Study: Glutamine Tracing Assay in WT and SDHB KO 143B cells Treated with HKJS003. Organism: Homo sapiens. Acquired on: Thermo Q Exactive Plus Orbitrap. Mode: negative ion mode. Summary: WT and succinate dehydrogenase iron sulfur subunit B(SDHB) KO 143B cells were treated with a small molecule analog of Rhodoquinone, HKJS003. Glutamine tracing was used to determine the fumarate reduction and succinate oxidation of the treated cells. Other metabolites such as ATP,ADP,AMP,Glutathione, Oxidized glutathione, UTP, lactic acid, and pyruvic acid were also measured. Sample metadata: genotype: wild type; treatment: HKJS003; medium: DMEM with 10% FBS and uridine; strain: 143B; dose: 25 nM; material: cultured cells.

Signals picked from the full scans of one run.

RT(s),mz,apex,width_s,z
116,397.227,1.3e5,7,-
116,863.564,1.2e5,9,-
116,835.536,1.1e5,9,1
116,142.040,1.0e5,41,-
116,833.520,8.1e4,7,-
116,393.769,6.8e4,7,2
116,859.535,6.8e4,7,-
116,337.206,6.4e4,9,-
116,172.051,6.3e4,6,-
116,489.278,6.2e4,10,1
116,140.071,6.1e4,20,-
116,392.761,5.9e4,7,2
116,309.174,3.0e5,8,1
116,421.227,2.2e5,9,1
116,353.201,1.8e5,8,1
116,388.253,9.7e4,10,-
116,279.164,8.4e4,8,-
116,255.100,6.9e4,6,-
116,250.145,6.7e4,11,-
116,365.343,6.5e4,9,1
117,764.525,2.5e5,7,1
117,722.515,2.2e5,13,-
117,748.528,2.1e5,12,1
117,760.515,2.0e5,9,1
117,746.513,2.0e5,10,-
117,766.539,1.8e5,7,1
117,315.137,1.0e5,8,-
117,738.510,9.1e4,7,-
117,857.520,7.7e4,6,-
117,183.010,6.9e4,15,-
117,441.253,6.5e4,9,-
117,720.497,6.4e4,10,-
117,299.159,5.8e4,14,-
118,688.493,6.1e4,14,1
119,742.541,2.0e5,14,1
119,714.510,1.2e5,14,-
119,716.526,9.9e4,14,-
119,740.525,6.8e4,6,-
119,536.506,6.7e4,13,1
120,269.249,4.0e5,10,1
120,267.233,3.3e5,10,1
120,279.233,3.2e5,9,1
120,868.572,2.3e5,14,1
120,699.498,1.6e5,20,-
120,283.111,1.5e5,6,-
120,870.588,1.3e5,13,-
120,892.572,1.1e5,12,-
120,750.546,9.3e4,7,-
120,309.280,9.1e4,10,-
120,509.289,8.8e4,9,1
120,894.586,7.3e4,10,-
120,295.070,7.1e4,7,-
120,307.265,5.7e4,10,-
120,313.079,5.7e4,12,-
120,325.168,5.5e4,14,-
121,249.154,1.3e5,9,-
121,672.471,1.2e5,16,-
121,269.132,9.8e4,7,1
121,497.168,6.8e4,10,-
122,239.202,2.9e5,7,1
122,844.572,2.9e5,16,1
122,842.557,1.7e5,14,1
122,828.577,1.6e5,14,1
122,723.519,1.1e5,12,-
122,831.597,1.1e5,16,-
122,866.556,1.0e5,12,1
122,223.028,1.0e5,16,-
122,251.096,9.7e4,10,-
122,824.585,8.8e4,20,-
122,803.565,8.0e4,16,-
122,268.069,5.9e4,10,-
122,252.074,3.2e5,7,1
122,673.482,2.8e5,17,1
122,249.078,1.4e5,9,2
122,343.322,1.4e5,10,-
122,419.258,6.3e4,30,-
123,804.578,3.8e5,22,-
123,277.145,2.3e5,7,1
123,645.451,2.3e5,14,1
123,764.510,1.8e5,9,1
123,790.525,1.6e5,13,-
123,255.088,1.4e5,11,2
123,239.060,1.2e5,14,-
123,806.556,1.1e5,13,-
123,795.552,1.0e5,14,-
123,239.238,1.0e5,11,1
123,852.577,9.9e4,10,-
123,832.571,9.1e4,13,-
123,299.259,8.7e4,12,-
123,854.592,8.5e4,13,-
123,490.306,8.4e4,29,-
123,214.189,8.2e4,10,-
123,808.599,5.7e4,13,-
123,242.070,5.6e4,9,-
123,671.467,2.8e5,13,-
123,315.291,2.2e5,9,1
123,297.244,1.3e5,13,1
123,341.306,8.3e4,12,1
123,631.471,5.5e4,16,-
125,778.562,3.0e5,20,1
